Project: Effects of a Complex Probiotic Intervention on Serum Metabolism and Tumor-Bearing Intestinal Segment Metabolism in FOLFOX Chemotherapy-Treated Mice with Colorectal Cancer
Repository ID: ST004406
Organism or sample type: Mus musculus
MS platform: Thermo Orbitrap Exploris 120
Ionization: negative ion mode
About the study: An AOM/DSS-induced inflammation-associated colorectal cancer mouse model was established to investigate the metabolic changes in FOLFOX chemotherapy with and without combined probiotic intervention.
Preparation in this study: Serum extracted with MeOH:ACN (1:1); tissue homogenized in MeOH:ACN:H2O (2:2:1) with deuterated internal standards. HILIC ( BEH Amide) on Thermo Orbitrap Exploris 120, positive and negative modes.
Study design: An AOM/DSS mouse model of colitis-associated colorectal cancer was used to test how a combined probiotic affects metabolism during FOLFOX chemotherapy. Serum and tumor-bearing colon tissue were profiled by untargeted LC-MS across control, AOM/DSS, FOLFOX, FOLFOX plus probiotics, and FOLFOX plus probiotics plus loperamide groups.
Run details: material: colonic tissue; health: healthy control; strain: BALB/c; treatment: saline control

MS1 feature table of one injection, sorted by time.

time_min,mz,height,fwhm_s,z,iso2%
3.55,131.046,1.8e6,3,-,-
3.55,329.027,3.1e5,5,-,-
3.55,142.998,1.9e5,5,-,-
3.55,328.042,1.8e5,3,-,-
3.56,231.059,1.8e6,4,1,-
3.56,346.053,7.9e5,6,-,-
3.56,299.096,7.9e5,3,1,-
3.56,102.056,6.8e5,4,-,-
3.56,432.046,3.8e5,7,-,-
3.56,350.043,3.2e5,5,-,-
3.56,144.027,2.7e5,5,-,-
3.56,514.049,2.3e5,6,-,-
3.56,278.051,2.1e5,4,-,-
3.56,296.061,2.1e5,5,-,-
3.56,518.094,2.1e5,3,-,-
3.56,436.091,1.9e5,3,-,-
3.56,108.093,1.8e5,3,-,-
3.56,268.040,1.7e5,5,-,-
3.56,245.075,1.6e5,7,-,-
3.56,381.100,1.6e5,4,-,-
3.56,463.102,1.6e5,5,-,-
3.56,354.088,1.5e5,3,-,-
3.57,216.023,1.5e6,5,-,-
3.57,186.038,1.1e6,6,-,-
3.57,258.070,8.7e5,3,1,-
3.57,213.048,6.5e5,6,-,-
3.57,259.104,4.3e5,3,-,-
3.57,245.113,4.1e5,3,-,-
3.57,113.035,3.9e5,5,-,-
3.57,377.054,3.0e5,7,-,-
3.57,235.030,2.7e5,5,-,-
3.57,372.025,2.6e5,5,-,-
3.57,290.022,2.4e5,5,-,-
3.57,459.057,2.4e5,5,-,-
3.57,210.028,2.2e5,3,-,-
3.57,399.036,2.2e5,6,-,-
3.57,454.028,1.9e5,6,-,-
3.57,295.051,1.9e5,7,-,-
3.57,317.034,1.7e5,3,-,-
3.57,153.027,1.6e5,5,-,-
3.57,156.005,1.6e5,19,-,-
3.59,302.044,1.8e5,6,-,-
3.60,218.066,9.1e5,3,-,-
3.60,445.130,4.2e5,5,1,-
3.60,211.083,2.4e5,4,-,-
3.61,188.067,4.2e5,3,-,-
3.61,145.050,3.3e5,3,-,-
3.61,243.061,2.2e5,3,-,-
3.62,241.011,6.4e5,3,-,-
3.62,345.069,2.0e5,7,-,-
3.63,254.014,9.7e5,11,1,-
3.63,231.098,4.2e5,3,-,-
3.63,236.004,3.2e5,13,-,-
3.63,262.954,3.1e5,14,-,-
3.63,365.030,1.7e5,6,-,-
3.64,77.054,9.2e5,3,-,-
3.64,131.034,8.8e5,3,-,-
3.64,217.002,6.7e5,14,-,-
3.64,264.024,4.0e5,3,-,-
3.64,495.168,3.3e5,3,1,-
3.64,120.038,3.2e5,3,-,-
3.64,283.028,3.1e5,4,-,-
3.64,368.009,3.0e5,3,-,-
3.64,102.027,1.9e5,5,-,-
3.64,450.012,1.7e5,3,-,-
3.64,383.113,1.7e5,3,-,-
3.64,282.035,1.5e5,3,-,-
3.65,188.056,1.8e6,3,-,-
3.65,299.016,1.0e6,5,1,-
3.65,215.032,7.9e5,2,-,-
3.65,330.058,7.4e5,5,-,-
3.65,349.053,4.8e5,6,-,-
3.65,208.985,2.9e5,3,-,-
3.65,314.027,2.8e5,15,-,-
3.65,212.032,2.3e5,8,-,-
3.65,217.029,2.2e5,2,-,-
3.65,317.001,1.6e5,2,-,-
3.65,504.082,1.6e5,2,-,-
3.65,298.032,1.5e5,6,-,-
3.65,148.061,1.5e5,3,-,-
3.66,253.008,1.7e6,5,-,-
3.66,311.108,1.4e6,3,-,-
3.66,480.121,9.2e5,2,-,-
3.66,362.084,7.8e5,3,-,-
3.66,298.113,7.8e5,4,-,-
3.66,99.008,7.2e5,5,-,-
3.66,414.092,5.3e5,5,-,-
3.66,737.223,4.2e5,3,-,-
3.66,400.097,4.0e5,5,-,-
3.66,359.118,3.8e5,3,-,-
3.66,739.201,3.4e5,2,-,-
3.66,374.120,3.3e5,3,-,-
3.66,677.202,3.0e5,3,-,-
3.66,225.060,2.4e5,3,-,-
3.66,279.024,1.8e5,4,-,-
3.68,753.279,1.3e6,2,-,-
3.68,595.198,8.2e5,4,1,-
3.68,76.039,8.2e5,3,-,-
3.68,914.299,6.2e5,3,-,-
3.68,267.071,4.8e5,4,-,-
3.68,402.163,4.5e5,4,-,-
3.68,388.147,3.4e5,5,-,-
3.68,475.240,2.9e5,2,-,-
3.68,439.123,2.7e5,5,-,-
3.68,164.011,2.5e5,5,-,-
3.68,732.342,2.4e5,3,-,-
3.68,1109.402,2.1e5,3,1,-
3.69,576.192,1.7e6,3,1,-
3.69,513.196,1.6e6,3,1,-
3.69,575.195,1.6e6,3,-,-
3.69,171.006,1.5e6,5,-,-
3.69,318.094,1.3e6,3,-,-
3.69,1027.399,1.3e6,3,1,-
3.69,1089.401,1.3e6,3,1,18
3.69,256.094,7.8e5,4,-,-
3.69,770.297,7.7e5,3,1,-
3.69,361.136,6.9e5,4,-,-
3.69,197.021,4.7e5,4,-,-
3.69,257.042,4.2e5,3,-,-
3.69,1128.421,4.2e5,3,2,-
3.69,442.123,3.5e5,3,-,-
3.69,92.478,2.8e5,3,-,-
3.69,618.238,2.7e5,3,-,-
3.69,292.071,2.3e5,3,-,-
3.69,557.185,2.1e5,3,-,-
3.69,346.126,1.9e5,3,-,-
3.69,92.258,1.9e5,3,-,-
3.69,659.177,1.6e5,3,-,-
3.69,168.042,1.5e5,3,-,-
3.70,195.050,7.3e5,6,-,-
3.70,155.020,6.2e5,3,-,-
3.70,154.062,5.6e5,5,-,-
3.70,153.990,4.9e5,3,-,-
3.70,187.108,3.0e5,3,-,-
3.70,597.178,3.0e5,3,1,-
3.70,1169.423,2.8e5,3,1,-
3.70,1171.403,2.4e5,3,1,36
3.70,247.129,2.1e5,3,-,-
3.71,147.029,1.5e6,5,-,-
3.71,228.063,1.1e6,3,-,-
3.71,210.053,1.1e6,4,-,-
3.71,559.201,1.0e6,3,1,-
3.71,180.054,6.6e5,3,-,-
3.71,130.050,4.9e5,3,-,-
3.71,818.281,3.6e5,3,1,-
3.71,114.019,3.4e5,3,-,-
3.71,338.097,2.8e5,4,-,-
3.71,541.190,2.6e5,3,-,-
3.71,611.172,2.1e5,3,-,-
3.72,728.251,2.0e6,4,-,-
3.72,553.152,1.2e6,2,-,-
3.72,123.902,4.8e5,62,-,-
3.72,714.235,3.5e5,4,-,-
3.72,431.142,2.3e5,3,-,-
3.72,85.029,1.7e5,3,-,-
3.72,156.029,1.7e5,3,-,-
3.72,324.092,1.5e5,4,-,-
3.73,708.186,1.2e6,3,1,-
3.73,409.161,1.0e6,3,-,-
3.73,457.134,8.5e5,4,-,-
3.73,640.184,8.3e5,4,1,-
3.73,227.043,6.6e5,4,-,-
3.73,217.045,5.7e5,2,-,-
3.73,231.061,4.9e5,3,-,-
3.73,242.006,4.5e5,3,-,-
3.73,646.197,3.7e5,4,-,-
3.73,662.168,1.5e5,3,-,-
3.74,261.072,2.0e6,3,-,-
3.74,361.100,1.7e6,3,1,-
3.74,901.259,1.6e6,3,1,-
3.74,151.056,1.3e6,4,-,-
3.74,135.980,1.1e6,4,-,-
3.74,923.241,9.6e5,3,-,-
3.74,367.114,8.8e5,3,-,-
3.74,305.043,7.9e5,5,1,-
3.74,152.995,6.7e5,6,-,-
3.74,215.045,5.6e5,3,-,-
3.74,226.995,5.3e5,4,-,-
3.74,78.958,5.2e5,7,-,-
3.74,336.049,4.7e5,3,-,-
3.74,297.011,4.6e5,3,-,-
3.74,320.054,2.9e5,4,-,-
3.74,897.167,2.9e5,3,-,-
3.74,78.960,2.6e5,5,-,-
3.74,283.033,2.5e5,4,-,-
3.74,404.088,2.2e5,3,-,-
3.74,140.011,1.9e5,3,-,-
3.74,230.066,1.9e5,5,-,-
3.74,724.161,1.6e5,3,-,-
3.74,271.056,1.6e5,3,-,-
3.74,181.985,1.6e5,4,-,-
3.74,656.158,1.5e5,3,-,-
3.75,881.194,2.0e6,3,-,-
3.75,102.056,1.5e6,4,-,-
3.75,688.121,1.3e6,3,1,-
3.75,467.058,1.2e6,4,1,8
3.75,134.049,1.1e6,4,-,-
3.75,903.176,8.3e5,3,-,-
3.75,107.066,7.1e5,3,-,-
3.75,519.114,6.8e5,3,-,-
